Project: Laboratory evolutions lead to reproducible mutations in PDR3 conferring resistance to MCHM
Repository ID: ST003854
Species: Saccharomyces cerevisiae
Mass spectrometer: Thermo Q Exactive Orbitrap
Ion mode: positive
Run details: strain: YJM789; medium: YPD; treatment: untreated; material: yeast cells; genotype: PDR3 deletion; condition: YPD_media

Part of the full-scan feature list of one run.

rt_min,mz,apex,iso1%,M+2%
1.80,131.047,6.5e5,-,-
1.80,85.029,5.2e5,-,-
1.80,422.123,4.7e5,-,-
1.80,75.032,4.6e5,-,-
1.80,360.075,3.7e5,-,-
1.80,57.022,3.6e5,-,-
1.80,295.114,3.5e5,-,-
1.80,438.174,2.1e5,-,-
1.80,440.250,1.5e5,-,-
1.82,414.235,2.2e6,17,-
1.82,131.034,2.2e6,-,-
1.82,188.103,1.3e6,-,-
1.82,243.134,1.2e6,-,-
1.82,322.107,6.5e5,-,-
1.82,265.122,6.4e5,-,-
1.82,172.061,5.7e5,-,-
1.82,743.146,5.2e5,-,-
1.82,412.219,4.6e5,-,-
1.82,194.118,3.9e5,-,-
1.82,300.155,3.5e5,-,-
1.82,537.303,3.5e5,-,-
1.82,243.007,3.4e5,-,-
1.82,85.053,2.5e5,-,-
1.82,111.039,2.4e5,-,-
1.82,497.271,1.8e5,-,-
1.82,100.076,1.5e5,-,-
1.83,261.108,2.4e6,-,-
1.83,282.120,1.4e6,-,-
1.83,178.009,1.3e6,-,-
1.83,295.096,8.9e5,-,-
1.83,311.124,4.3e5,-,-
1.83,204.123,3.9e5,-,-
1.83,335.017,3.5e5,-,-
1.83,157.097,3.4e5,-,-
1.83,336.158,2.7e5,-,-
1.83,331.209,2.5e5,-,-
1.83,73.029,2.3e5,-,-
1.84,157.061,2.3e6,-,-
1.84,312.117,2.2e6,-,-
1.84,301.130,1.8e6,-,-
1.84,175.072,1.8e6,-,-
1.84,636.333,1.4e6,-,-
1.84,348.177,1.2e6,-,-
1.84,274.140,9.5e5,-,-
1.84,401.203,6.8e5,-,-
1.84,307.679,6.2e5,-,-
1.84,557.293,5.6e5,-,-
1.84,609.268,5.0e5,-,-
1.84,373.208,4.4e5,-,-
1.84,111.056,4.4e5,-,-
1.84,385.219,3.5e5,-,-
1.84,256.094,3.1e5,-,-
1.84,265.085,2.8e5,-,-
1.84,361.208,2.0e5,-,-
1.84,274.274,1.9e5,-,-
1.86,229.143,1.3e6,-,-
1.86,529.299,1.2e6,26,-
1.86,263.106,1.0e6,-,-
1.86,179.049,9.5e5,-,-
1.86,624.335,9.4e5,-,-
1.86,587.286,8.4e5,-,-
1.86,458.261,5.6e5,-,-
1.86,352.055,5.5e5,-,-
1.86,110.522,4.9e5,-,-
1.86,233.059,4.0e5,-,-
1.86,228.991,1.8e5,-,-
1.86,90.092,1.6e5,-,-
1.87,269.113,2.4e6,-,-
1.87,280.139,1.9e6,-,-
1.87,297.109,1.6e6,-,-
1.87,231.098,1.3e6,-,-
1.87,251.070,1.1e6,-,-
1.87,130.087,8.2e5,-,-
1.87,428.250,7.8e5,-,-
1.87,357.213,6.7e5,-,-
1.87,274.151,4.5e5,-,-
1.87,134.055,2.6e5,-,-
1.87,319.285,2.3e5,-,-
1.87,408.369,1.9e5,-,-
1.88,201.087,1.5e6,-,-
1.88,471.257,1.4e6,23,-
1.88,555.314,1.2e6,-,-
1.88,302.135,1.0e6,-,-
1.88,320.182,8.7e5,-,-
1.88,375.188,7.1e5,-,-
1.88,559.309,6.9e5,-,-
1.88,362.192,6.4e5,-,-
1.88,566.294,5.7e5,-,-
1.88,192.139,5.7e5,-,-
1.88,390.187,4.6e5,-,-
1.88,494.222,4.5e5,-,-
1.88,278.124,3.2e5,-,-
1.88,380.337,3.1e5,-,-
1.88,126.067,2.9e5,-,-
1.88,364.342,2.7e5,-,-
1.88,125.083,2.4e5,-,-
1.88,380.112,2.3e5,-,-
1.88,256.176,1.5e5,-,-
1.90,112.051,2.5e6,-,-
1.90,255.109,2.1e6,-,-
1.90,600.336,1.7e6,30,-
1.90,337.149,1.6e6,-,-
1.90,317.182,1.6e6,-,-
1.90,303.167,1.5e6,16,-
1.90,296.124,1.1e6,-,-
1.90,373.191,9.0e5,-,-
1.90,274.103,5.6e5,-,-
1.90,442.229,5.3e5,-,-
1.90,286.140,4.2e5,-,-
1.90,266.075,3.8e5,-,-
1.90,445.229,2.2e5,-,-
1.90,349.181,2.0e5,-,-
1.90,268.176,2.0e5,-,-
1.90,374.203,1.9e5,-,-
1.90,83.052,1.2e5,-,-
1.91,148.074,2.2e6,-,-
1.91,240.096,1.8e6,-,-
1.91,169.059,1.3e6,-,-
1.91,183.113,1.2e6,-,-
1.91,202.130,7.8e5,-,-
1.91,446.224,7.6e5,-,-
1.91,172.080,6.7e5,-,-
1.91,132.054,6.5e5,-,-
1.91,493.239,6.4e5,-,-
1.91,131.047,4.3e5,-,-
1.91,395.156,4.2e5,-,-
1.91,256.070,3.5e5,-,-
1.91,286.213,1.5e5,-,-
1.92,262.140,2.0e6,-,-
1.92,108.055,1.8e6,-,-
1.92,149.027,1.7e6,-,-
1.92,229.119,1.5e6,-,-
1.92,106.053,1.5e6,-,-
1.92,56.050,1.4e6,-,-
1.92,188.035,1.2e6,-,-
1.92,75.056,9.2e5,-,-
1.92,167.053,4.6e5,-,-
1.92,418.193,4.4e5,-,-
1.92,281.081,3.9e5,-,-
1.92,386.203,3.5e5,-,-
1.92,89.043,3.2e5,-,-
1.92,57.046,2.1e5,-,-
1.92,476.199,1.7e5,-,-
1.92,118.050,1.6e5,-,-
1.92,141.113,1.2e5,-,-
1.94,373.172,1.3e6,-,-
1.94,172.072,1.1e6,-,-
1.94,469.241,8.5e5,-,-
1.94,499.288,7.9e5,-,-
1.94,685.353,7.7e5,-,-
1.94,608.302,6.6e5,-,-
1.94,336.311,6.5e5,-,-
1.94,148.097,5.3e5,-,-
1.94,376.172,4.9e5,-,-
1.94,590.125,4.8e5,-,-
1.94,106.034,4.2e5,-,-
1.94,458.225,3.8e5,-,-
1.94,448.166,2.6e5,-,-
1.95,327.167,2.1e6,-,-
1.95,251.114,2.1e6,-,-
1.95,372.188,1.9e6,-,-
1.95,320.146,1.6e6,-,-
1.95,260.124,1.6e6,-,-
1.95,278.658,1.4e6,-,-
1.95,322.143,1.4e6,-,-
1.95,357.177,1.3e6,-,-
1.95,381.175,1.1e6,-,-
1.95,334.161,1.0e6,-,-
1.95,289.151,8.4e5,-,-
1.95,333.177,8.1e5,-,-
1.95,110.522,5.6e5,-,-
1.95,368.145,3.9e5,-,-
1.95,228.007,3.6e5,-,-
1.95,419.214,3.0e5,-,-
1.95,351.177,2.2e5,-,-
1.95,300.200,2.1e5,-,-
1.95,85.068,1.7e5,-,-
1.96,134.058,2.1e6,-,-
1.96,187.108,1.3e6,-,-
1.96,365.106,9.6e5,-,-
1.96,499.117,6.5e5,-,-
1.96,367.159,5.1e5,-,-
1.96,70.029,5.0e5,-,-
1.96,360.150,3.7e5,-,-
1.96,377.203,3.6e5,-,-
1.96,366.097,3.0e5,-,-
1.96,127.087,2.6e5,-,-
1.96,404.214,2.4e5,-,-
1.96,174.088,1.9e5,-,-
1.96,230.248,1.3e5,-,-
1.98,215.127,2.5e6,-,-
1.98,393.179,2.3e6,15,-
1.98,464.216,1.4e6,-,-
1.98,155.082,1.2e6,-,-
1.98,391.182,1.1e6,-,-
1.98,240.052,1.1e6,-,-
1.98,528.279,8.0e5,-,-
1.98,150.076,7.9e5,-,-
1.98,219.538,6.5e5,-,-
1.98,476.235,5.7e5,-,-
